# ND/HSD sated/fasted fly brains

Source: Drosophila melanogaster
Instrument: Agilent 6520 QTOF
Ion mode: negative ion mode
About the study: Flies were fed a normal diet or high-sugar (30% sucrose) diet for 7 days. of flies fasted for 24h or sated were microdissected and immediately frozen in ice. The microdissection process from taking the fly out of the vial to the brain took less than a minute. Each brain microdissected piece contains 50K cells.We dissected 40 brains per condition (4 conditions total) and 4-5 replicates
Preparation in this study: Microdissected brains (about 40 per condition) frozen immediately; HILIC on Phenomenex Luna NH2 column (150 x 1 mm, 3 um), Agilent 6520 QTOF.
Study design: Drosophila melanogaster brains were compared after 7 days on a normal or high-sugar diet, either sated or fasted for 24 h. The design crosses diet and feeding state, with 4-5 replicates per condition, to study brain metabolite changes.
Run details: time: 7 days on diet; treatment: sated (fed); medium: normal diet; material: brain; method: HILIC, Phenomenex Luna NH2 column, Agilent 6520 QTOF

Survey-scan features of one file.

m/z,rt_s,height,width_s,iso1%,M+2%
154.948,1613,5.1e4,371,-,-
232.925,1613,2.5e4,415,-,-
136.937,1613,1.3e4,97,-,-
194.939,1613,3.0e3,138,-,-
258.921,1614,1.1e4,243,-,-
155.947,1615,5.7e3,111,-,-
312.900,1618,3.2e3,117,-,-
440.872,1620,5.3e3,316,-,-
293.891,1623,4.9e3,89,-,-
1040.037,1625,7.3e3,5,-,-
337.898,1626,9.2e3,341,-,-
578.816,1626,6.4e3,295,-,-
414.874,1626,6.1e3,434,-,-
500.839,1626,3.4e3,315,-,-
225.011,1627,7.9e3,11,26,-
294.890,1627,3.8e3,66,-,-
370.868,1629,5.5e3,203,-,-
336.899,1630,3.6e4,369,-,-
292.892,1630,1.9e4,244,-,-
335.902,1630,8.8e3,341,-,-
310.902,1630,8.5e3,178,28,-
397.865,1630,7.8e3,395,-,-
518.849,1630,7.0e3,268,-,-
314.026,1631,1.4e4,8,42,-
352.858,1631,5.3e3,102,27,32
338.897,1632,6.7e3,317,-,-
274.881,1632,4.1e3,257,-,-
398.863,1633,5.8e3,437,-,-
312.904,1633,3.3e3,94,-,-
980.017,1635,2.7e5,4,21,4
805.985,1635,3.2e4,4,17,-
1040.039,1635,2.3e4,4,24,-
119.036,1635,1.4e4,4,-,-
982.994,1635,6.9e3,6,-,-
705.992,1635,4.6e3,4,-,-
477.289,1635,3.9e3,9,34,16
880.022,1635,3.0e3,5,18,-
318.889,1637,2.9e3,100,-,-
505.319,1640,3.4e3,8,30,-
255.234,1642,3.5e3,30,-,-
